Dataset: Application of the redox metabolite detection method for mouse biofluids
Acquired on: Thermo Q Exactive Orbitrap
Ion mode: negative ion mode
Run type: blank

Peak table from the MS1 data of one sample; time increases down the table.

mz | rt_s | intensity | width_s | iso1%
115.041 | 857 | 1.5e5 | 32 | -
93.035 | 857 | 1.3e5 | 42 | -
188.941 | 857 | 1.1e5 | 29 | -
102.057 | 857 | 1.0e5 | 30 | -
114.937 | 857 | 8.6e4 | 17 | -
155.109 | 857 | 6.2e4 | 338 | -
92.023 | 857 | 5.0e4 | 38 | -
294.914 | 857 | 2.8e4 | 12 | -
94.994 | 859 | 2.2e5 | 9 | -
93.020 | 859 | 3.7e4 | 18 | -
194.084 | 859 | 3.4e4 | 134 | -
154.962 | 860 | 6.8e4 | 31 | -
112.938 | 860 | 5.4e4 | 14 | -
145.052 | 860 | 4.7e4 | 36 | -
204.915 | 860 | 4.7e4 | 381 | -
185.084 | 860 | 3.2e4 | 36 | -
115.077 | 862 | 3.9e5 | 15 | -
114.937 | 862 | 8.8e4 | 11 | -
154.088 | 862 | 6.5e4 | 301 | -
95.981 | 863 | 1.3e5 | 40 | -
138.021 | 863 | 9.2e4 | 69 | -
96.979 | 863 | 8.2e4 | 6 | -
262.156 | 863 | 4.9e4 | 37 | -
312.175 | 865 | 3.4e4 | 48 | -
220.180 | 866 | 3.1e5 | 375 | -
227.204 | 866 | 2.0e5 | 56 | -
228.934 | 866 | 1.3e5 | 55 | -
223.030 | 868 | 8.2e4 | 249 | -
172.971 | 869 | 1.2e5 | 6 | -
235.123 | 869 | 4.4e4 | 146 | -
93.020 | 869 | 3.2e4 | 9 | -
89.025 | 871 | 2.2e5 | 17 | -
76.970 | 871 | 2.2e5 | 14 | -
179.990 | 871 | 4.9e4 | 151 | -
135.031 | 872 | 2.3e5 | 21 | -
325.187 | 872 | 2.1e5 | 126 | -
129.093 | 872 | 1.7e5 | 17 | -
311.171 | 872 | 1.6e5 | 126 | -
241.219 | 872 | 9.0e4 | 206 | -
114.937 | 872 | 8.5e4 | 6 | -
137.968 | 872 | 2.8e4 | 8 | -
128.036 | 874 | 1.3e5 | 17 | -
115.077 | 875 | 4.0e5 | 9 | -
87.046 | 875 | 1.4e5 | 9 | -
96.978 | 875 | 8.9e4 | 12 | -
320.898 | 875 | 6.5e4 | 79 | -
199.001 | 875 | 5.9e4 | 311 | -
71.014 | 875 | 3.2e4 | 53 | -
112.987 | 877 | 8.1e4 | 44 | -
110.026 | 877 | 7.9e4 | 56 | -
188.953 | 877 | 3.2e4 | 84 | -
185.084 | 877 | 3.1e4 | 20 | -
121.031 | 878 | 4.1e5 | 12 | 10
101.062 | 878 | 1.8e5 | 26 | -
133.946 | 880 | 2.0e5 | 8 | -
100.987 | 880 | 1.9e5 | 11 | -
339.203 | 880 | 1.5e5 | 112 | -
265.150 | 880 | 1.4e5 | 79 | 17
73.030 | 880 | 7.8e4 | 26 | -
88.005 | 880 | 6.2e4 | 297 | -
269.251 | 880 | 4.4e4 | 54 | -
165.042 | 881 | 3.0e5 | 107 | -
128.037 | 881 | 1.4e5 | 8 | -
95.981 | 881 | 1.4e5 | 8 | -
196.986 | 881 | 1.0e5 | 54 | -
129.057 | 881 | 9.0e4 | 8 | -
129.094 | 883 | 1.7e5 | 8 | 10
128.998 | 883 | 1.7e5 | 8 | -
96.979 | 883 | 8.5e4 | 5 | -
169.089 | 883 | 5.0e4 | 56 | -
168.083 | 884 | 1.2e5 | 256 | -
90.973 | 884 | 1.1e5 | 14 | -
120.974 | 884 | 6.1e4 | 64 | -
392.866 | 884 | 5.6e4 | 101 | -
166.024 | 886 | 3.9e4 | 217 | -
76.971 | 887 | 2.1e5 | 6 | -
232.927 | 887 | 1.1e5 | 100 | -
255.228 | 887 | 5.5e4 | 4 | -
407.905 | 887 | 3.8e4 | 124 | -
261.150 | 889 | 7.8e4 | 6 | -
121.031 | 889 | 3.8e5 | 11 | -
261.151 | 889 | 2.5e5 | 344 | -
121.034 | 889 | 1.6e5 | 6 | -
165.018 | 889 | 8.1e4 | 6 | -
185.120 | 889 | 5.8e4 | 41 | -
250.959 | 889 | 4.5e4 | 5 | -
220.150 | 889 | 4.5e4 | 12 | -
227.199 | 889 | 3.0e4 | 5 | -
233.165 | 889 | 3.0e4 | 5 | -
250.156 | 890 | 3.2e4 | 8 | -
258.922 | 890 | 9.4e4 | 124 | -
143.072 | 892 | 7.6e4 | 18 | -
93.020 | 892 | 3.6e4 | 20 | -
154.016 | 892 | 3.2e4 | 152 | -
96.978 | 893 | 8.8e4 | 5 | -
200.175 | 893 | 5.9e4 | 190 | -
123.903 | 893 | 4.2e4 | 9 | -
212.077 | 893 | 3.4e4 | 148 | -
395.970 | 893 | 2.8e4 | 6 | -
93.035 | 895 | 1.2e5 | 15 | -
